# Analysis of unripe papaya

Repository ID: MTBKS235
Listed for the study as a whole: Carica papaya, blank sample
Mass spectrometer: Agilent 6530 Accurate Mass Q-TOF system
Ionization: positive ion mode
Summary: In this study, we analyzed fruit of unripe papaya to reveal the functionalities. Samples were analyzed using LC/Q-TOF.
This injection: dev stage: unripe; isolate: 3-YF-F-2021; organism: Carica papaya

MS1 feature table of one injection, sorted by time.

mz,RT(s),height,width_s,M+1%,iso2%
929.261,2307,2.8e3,24,52,-
794.577,2307,2.5e3,8,-,-
851.247,2307,2.6e3,18,-,-
172.098,2308,2.0e3,15,-,-
684.196,2308,1.4e3,37,-,-
965.290,2308,2.8e3,25,95,98
939.282,2309,1.4e3,24,-,-
115.085,2309,2.8e3,181,-,-
469.358,2309,1.4e3,2,75,-
226.181,2309,1.4e3,3,-,-
244.190,2309,1.3e3,3,-,-
449.332,2310,1.5e3,8,-,-
853.245,2310,1.4e3,17,40,-
938.279,2310,1.5e3,14,-,-
444.390,2311,1.7e3,11,-,-
427.307,2311,1.3e3,2,-,-
343.282,2311,3.9e3,7,-,-
712.601,2311,1.7e3,11,-,-
469.362,2311,1.3e3,6,-,-
629.379,2312,1.3e3,2,-,-
663.458,2313,1.3e3,7,-,-
938.278,2314,1.4e3,11,-,-
279.160,2314,1.5e3,2,-,-
172.097,2316,1.8e3,12,-,-
629.377,2316,1.6e3,4,-,-
444.390,2317,1.4e3,3,-,-
336.322,2317,2.5e3,8,28,-
312.359,2320,1.3e3,22,-,-
449.329,2320,1.4e3,27,-,-
172.096,2320,1.5e3,2,-,-
684.566,2321,1.4e3,5,-,-
230.246,2321,1.3e3,15,-,-
572.427,2321,1.3e3,10,-,-
444.392,2322,1.6e3,6,-,-
572.420,2322,1.4e3,2,-,-
798.560,2323,1.4e3,22,-,-
781.580,2323,1.3e3,21,69,-
398.230,2324,2.9e3,40,-,-
572.427,2324,1.5e3,2,-,-
629.383,2324,1.4e3,3,-,-
433.328,2325,1.4e3,13,-,-
449.335,2326,1.3e3,3,-,-
284.297,2326,1.9e3,1,-,-
937.660,2326,1.3e3,3,-,-
572.427,2326,1.4e3,4,-,-
284.300,2327,1.7e3,3,-,-
663.461,2328,1.3e3,3,-,-
284.296,2328,1.5e3,3,-,-
674.475,2329,1.3e3,10,-,-
781.575,2329,1.3e3,3,-,-
452.319,2329,1.3e3,2,-,-
489.392,2329,1.3e3,4,-,-
163.131,2329,2.6e3,41,-,-
392.286,2329,2.5e3,40,-,-
122.095,2329,1.4e3,5,-,-
244.189,2329,1.6e3,25,-,-
363.251,2329,1.5e3,4,-,-
674.482,2329,1.5e3,5,-,-
629.379,2329,1.3e3,7,-,-
572.422,2330,1.8e3,5,-,-
684.575,2330,1.3e3,2,-,-
512.417,2331,1.4e3,19,-,-
688.504,2331,2.5e3,3,-,-
444.390,2333,1.8e3,7,-,-
702.515,2333,1.4e3,7,-,-
427.372,2334,2.8e3,2,-,-
312.359,2334,1.3e3,47,-,-
279.158,2334,2.5e3,26,-,-
452.323,2335,1.5e3,6,-,-
688.498,2335,3.5e3,9,56,-
155.151,2335,1.4e3,2,-,-
447.347,2335,1.3e3,11,-,-
494.562,2336,1.6e3,14,-,-
729.505,2336,1.3e3,3,-,-
684.196,2336,1.3e3,56,-,-
798.557,2337,1.8e3,8,-,-
405.298,2337,1.3e3,4,-,-
230.245,2339,1.3e3,7,-,-
572.426,2339,1.5e3,7,47,-
586.436,2339,1.5e3,11,-,-
586.430,2341,1.4e3,1,-,-
363.252,2341,1.4e3,9,-,-
163.128,2342,2.4e3,3,-,-
781.577,2342,1.4e3,18,64,-
780.537,2342,1.4e3,18,-,-
427.370,2343,2.8e3,13,-,-
256.227,2344,1.3e3,5,-,-
163.131,2344,2.5e3,10,-,-
628.380,2345,2.4e3,2,-,-
656.534,2345,1.5e3,22,-,-
656.528,2345,1.4e3,2,-,-
762.214,2346,1.9e3,88,-,-
444.392,2346,1.7e3,31,-,-
744.581,2346,1.8e3,9,-,-
726.610,2346,1.6e3,31,-,-
666.598,2346,1.5e3,12,-,-
725.574,2346,2.5e3,19,-,-
764.563,2346,1.3e3,9,-,-
586.433,2347,1.4e3,9,-,-
171.146,2348,2.2e3,3,-,-
511.415,2348,1.4e3,1,-,-
959.577,2348,1.4e3,4,-,-
600.448,2349,1.5e3,11,-,-
684.565,2350,1.4e3,33,-,-
959.569,2350,2.2e3,6,-,-
244.190,2351,1.5e3,7,-,-
427.372,2351,3.1e3,14,38,-
962.670,2351,2.2e3,26,-,-
959.576,2351,2.2e3,1,-,-
130.050,2351,1.7e3,37,-,-
726.599,2351,1.6e3,5,-,-
975.539,2352,1.8e3,11,-,-
613.482,2352,1.4e3,13,-,-
798.557,2353,1.5e3,29,-,-
712.598,2353,2.0e3,40,-,-
960.569,2354,1.4e3,10,-,-
179.070,2354,1.3e3,6,-,-
642.524,2355,1.5e3,9,-,-
340.391,2356,2.5e3,82,-,-
726.609,2356,1.7e3,11,-,-
696.642,2357,1.4e3,17,-,-
226.179,2357,2.0e3,32,-,-
959.566,2357,1.7e3,2,-,-
449.331,2357,1.6e3,16,-,-
447.345,2357,1.3e3,35,-,-
550.623,2358,1.3e3,14,-,-
312.361,2358,1.5e3,4,-,-
228.196,2359,2.7e3,2,-,-
963.674,2359,1.5e3,27,-,-
959.580,2359,1.3e3,2,-,-
502.407,2360,1.6e3,17,35,-
427.368,2360,2.5e3,1,-,-
749.505,2362,1.7e3,13,67,-
737.491,2364,2.6e3,14,-,-
244.191,2364,1.3e3,4,-,-
722.488,2365,2.6e3,8,-,-
684.568,2365,1.4e3,10,48,-
779.508,2366,1.9e3,15,-,-
244.189,2366,1.3e3,12,-,-
696.633,2366,1.3e3,3,-,-
480.422,2366,1.8e3,8,-,-
723.492,2368,1.6e3,11,-,-
452.330,2368,1.5e3,3,-,-
586.430,2368,1.4e3,6,-,-
684.560,2369,1.6e3,5,58,-
436.395,2370,2.2e3,11,-,-
663.459,2370,1.5e3,37,-,-
770.610,2371,3.6e3,23,54,27
752.599,2371,2.3e3,23,-,-
392.368,2372,1.9e3,12,-,-
709.494,2372,1.5e3,4,-,-
684.568,2372,1.4e3,3,-,-
444.394,2373,1.3e3,2,-,-
753.608,2374,1.5e3,10,-,-
230.245,2374,1.3e3,51,-,-
528.415,2375,1.5e3,2,-,-
730.498,2376,1.3e3,3,-,-
377.266,2377,3.4e3,24,28,-
436.390,2378,1.3e3,2,-,-
771.603,2378,2.0e3,2,-,-
730.513,2378,1.6e3,4,-,-
836.559,2378,1.4e3,7,-,-
433.330,2378,1.3e3,8,-,-
572.430,2378,1.4e3,4,-,-
771.609,2379,2.0e3,11,-,-
155.145,2379,1.3e3,5,-,-
656.536,2379,1.3e3,16,-,-
489.392,2380,1.4e3,11,-,-
226.177,2380,1.5e3,2,-,-
956.576,2381,1.8e3,24,52,-
586.434,2381,1.3e3,17,-,-
447.340,2381,1.4e3,1,-,-
244.189,2382,1.5e3,14,-,-
656.542,2382,1.3e3,4,-,-
663.455,2382,1.4e3,9,-,-
398.230,2382,2.5e3,76,-,-
444.395,2382,1.8e3,9,-,-
948.655,2383,1.6e3,12,-,-
428.377,2383,1.5e3,8,-,-
713.599,2383,1.4e3,16,-,-
642.526,2383,1.9e3,18,-,-
743.583,2383,2.1e3,17,-,-
660.495,2383,1.3e3,12,-,-
724.569,2384,2.8e3,15,-,-
130.050,2384,1.8e3,34,-,-
948.659,2385,1.3e3,15,-,-
742.582,2385,4.1e3,17,-,-
798.553,2385,1.6e3,9,-,-
516.421,2385,1.6e3,22,-,-
313.270,2385,1.6e3,16,-,-
798.562,2386,1.3e3,6,-,-
575.498,2386,1.3e3,5,-,-
447.346,2386,1.3e3,13,-,-
939.595,2386,3.0e3,30,60,-
628.375,2387,3.4e3,96,-,-
684.559,2387,2.7e3,21,-,-
726.612,2387,2.2e3,36,45,-
725.576,2387,1.7e3,14,-,-
744.580,2387,1.3e3,6,-,-
698.586,2387,2.8e3,41,-,-
172.097,2387,2.5e3,37,-,-
489.395,2387,1.3e3,22,-,-
452.319,2388,1.3e3,1,-,-
699.587,2388,1.6e3,47,-,-
600.446,2388,1.4e3,5,59,-
656.538,2388,1.6e3,21,51,-
670.553,2389,1.4e3,10,-,-
712.601,2389,2.9e3,47,-,-
726.605,2389,1.4e3,3,-,-
762.218,2389,1.5e3,4,-,-
729.459,2389,1.4e3,13,-,-
700.574,2389,1.3e3,6,-,-
664.470,2392,1.4e3,7,-,-
686.553,2392,1.3e3,23,-,-
663.463,2394,1.6e3,12,-,-
312.360,2394,1.7e3,27,-,-
727.609,2394,1.3e3,5,-,-
244.188,2395,1.5e3,5,-,-
666.632,2395,1.5e3,16,-,-
743.581,2395,1.3e3,5,-,-
600.455,2395,1.3e3,4,-,-
937.652,2397,1.3e3,12,-,-
239.127,2397,4.2e3,48,-,-
490.420,2397,2.0e3,23,-,-
452.318,2397,1.5e3,5,-,-
628.374,2398,3.1e3,68,-,-
600.446,2398,1.5e3,5,61,-
572.429,2398,1.3e3,3,-,-
684.556,2398,2.2e3,5,-,-
163.130,2399,2.6e3,67,-,-
761.215,2400,3.6e3,125,-,-
155.148,2400,1.4e3,17,-,-
600.449,2401,1.6e3,4,-,-
158.081,2401,1.3e3,15,-,-
629.379,2402,1.6e3,38,-,-
663.458,2403,1.4e3,8,-,-
445.400,2403,1.3e3,6,-,-
449.335,2403,1.5e3,2,-,-
312.358,2405,1.4e3,5,-,-
600.447,2405,1.5e3,6,-,-
684.553,2406,2.2e3,25,-,-
172.098,2406,1.9e3,4,-,-
572.427,2406,1.4e3,2,-,-
589.455,2406,1.4e3,11,-,-
449.332,2406,1.7e3,1,-,-
532.413,2406,1.8e3,13,-,-
155.151,2406,1.3e3,3,-,-
447.346,2406,1.3e3,8,-,-
388.343,2407,1.6e3,4,-,-
372.315,2407,2.9e3,6,-,-
963.673,2407,1.4e3,21,-,-
172.096,2408,1.8e3,2,-,-
405.298,2409,1.3e3,2,-,-
452.324,2409,1.3e3,2,-,-
226.180,2409,1.5e3,3,-,-
172.098,2411,1.7e3,6,-,-
427.537,2412,2.5e3,5,-,-
490.414,2412,1.3e3,3,-,-
568.559,2412,1.3e3,15,47,-
472.427,2413,1.6e3,5,-,-
840.647,2413,1.4e3,14,-,-
57.070,2414,1.7e3,7,-,-
962.667,2414,3.0e3,26,-,-
436.340,2414,2.3e3,13,39,-
394.295,2414,1.4e3,2,-,-
423.329,2415,1.6e3,14,-,-
430.245,2415,1.4e3,4,-,-
150.026,2416,3.6e3,9,-,-
413.265,2416,2.2e3,9,-,-
71.086,2416,3.0e3,8,-,-
155.149,2416,1.4e3,8,-,-
261.147,2417,3.5e3,9,-,-
465.334,2417,2.1e3,16,46,-
280.161,2418,2.6e3,9,-,-
394.291,2418,1.9e3,8,-,-
961.658,2419,3.4e3,21,-,-
663.452,2419,1.4e3,4,-,-
139.111,2419,1.3e3,6,-,-
228.197,2420,1.4e3,3,-,-
981.582,2420,1.3e3,5,-,-
459.420,2421,2.0e3,19,-,-
59.060,2421,2.8e3,23,-,-
446.411,2421,1.4e3,1,-,-
230.247,2421,1.4e3,8,-,-
472.431,2421,1.5e3,13,-,-
392.443,2422,1.5e3,3,-,-
315.252,2422,1.5e3,6,-,-
340.390,2423,2.4e3,26,-,-
172.096,2423,1.7e3,6,-,-
965.613,2423,1.5e3,20,-,-
486.430,2424,2.7e3,22,-,-
427.536,2424,2.2e3,2,-,-
698.589,2425,1.8e3,4,-,-
398.230,2425,2.4e3,64,-,-
450.344,2426,1.3e3,2,-,-
665.491,2426,1.3e3,21,51,-
671.467,2426,1.9e3,3,-,-
712.595,2427,2.1e3,7,-,-
752.600,2427,1.6e3,12,-,-
427.536,2427,1.5e3,2,-,-
429.240,2427,1.4e3,4,-,-
711.491,2428,1.6e3,12,61,-
726.615,2428,1.3e3,3,-,-
684.553,2429,1.8e3,6,-,-
228.194,2429,2.4e3,36,-,-
486.429,2429,1.6e3,9,27,-
670.467,2430,4.0e3,12,62,-
770.611,2430,2.0e3,24,-,-
547.396,2430,1.6e3,16,35,-
130.050,2430,1.7e3,9,-,-
371.313,2431,1.4e3,11,-,-
172.096,2431,1.8e3,11,-,-
771.614,2431,1.5e3,16,-,-
663.452,2432,1.5e3,10,-,-
244.189,2432,1.3e3,14,-,-
671.468,2432,1.8e3,4,-,-
516.422,2432,1.4e3,6,-,-
753.604,2433,1.3e3,11,-,-
185.116,2434,1.5e3,9,-,-
762.214,2435,1.9e3,83,-,-
226.179,2435,1.5e3,12,-,-
163.130,2435,2.6e3,21,-,-
445.407,2435,1.8e3,2,-,-
684.562,2436,1.7e3,12,-,-
712.600,2437,2.0e3,39,-,-
726.611,2438,1.7e3,19,-,-
155.147,2439,1.4e3,2,-,-
770.605,2439,1.3e3,2,-,-
172.097,2440,2.1e3,17,-,-
488.392,2441,2.7e3,33,-,-
420.317,2441,2.5e3,62,-,-
398.234,2442,1.6e3,2,-,-
445.399,2442,1.5e3,8,-,-
629.378,2443,1.4e3,26,-,-
705.213,2445,1.4e3,3,-,-
705.207,2446,1.8e3,9,52,-
704.208,2448,3.9e3,8,-,-
539.160,2448,2.0e3,10,-,-
405.299,2449,1.5e3,26,-,-
698.585,2451,2.4e3,31,-,-
391.435,2451,1.3e3,3,-,-
629.377,2453,1.3e3,13,-,-
569.456,2454,2.6e3,28,-,-
539.160,2454,1.8e3,6,-,-
684.563,2454,1.4e3,22,57,-
458.411,2455,1.4e3,3,-,-
713.518,2455,1.3e3,6,-,-
726.611,2456,1.4e3,22,-,-
172.095,2457,1.9e3,3,-,-
130.156,2457,1.4e3,3,-,-
422.324,2457,1.4e3,28,-,-
340.390,2459,1.8e3,12,-,-
581.382,2459,1.4e3,8,-,-
172.099,2459,1.5e3,5,-,-
226.180,2461,1.6e3,17,-,-
672.510,2461,1.5e3,19,-,-
956.623,2463,2.3e3,14,-,-
230.245,2465,1.5e3,10,-,-
340.380,2465,1.4e3,2,-,-
124.086,2465,1.3e3,18,-,-
175.106,2465,1.3e3,4,-,-
557.449,2465,1.3e3,13,-,-
171.148,2466,2.6e3,79,-,-
957.625,2466,1.7e3,13,59,-
114.091,2466,1.3e3,21,-,-
698.577,2466,1.8e3,9,-,-
537.357,2466,1.4e3,2,-,-
338.484,2467,2.2e3,3,-,-
355.284,2467,1.5e3,6,-,-
405.300,2468,1.3e3,9,-,-
172.096,2468,1.9e3,11,-,-
449.340,2468,1.5e3,1,-,-
228.195,2470,2.8e3,17,-,-
676.671,2470,1.3e3,9,-,-
712.593,2470,1.3e3,2,-,-
761.215,2470,2.1e3,12,-,-
279.229,2470,1.4e3,4,-,-
115.086,2471,1.7e3,4,-,-
531.441,2471,1.6e3,9,-,-
458.414,2471,1.3e3,4,28,-
675.671,2471,2.7e3,9,-,-
698.582,2471,1.6e3,6,-,-
449.337,2472,1.8e3,14,-,-
244.188,2472,1.4e3,5,-,-
518.429,2473,1.5e3,7,-,-
537.354,2474,1.8e3,22,38,-
279.226,2474,1.6e3,12,-,-
226.179,2474,1.6e3,8,-,-
557.446,2474,1.3e3,6,-,-
799.561,2475,1.5e3,9,-,-
172.098,2475,2.1e3,7,-,-
448.349,2475,1.6e3,14,-,-
115.085,2475,1.8e3,12,-,-
458.415,2476,1.4e3,16,-,-
228.194,2476,2.5e3,23,-,-
444.396,2476,1.3e3,17,-,-
628.370,2477,1.3e3,4,-,-
740.520,2477,2.1e3,5,-,-
816.604,2478,1.6e3,4,-,-
834.538,2478,1.5e3,15,-,-
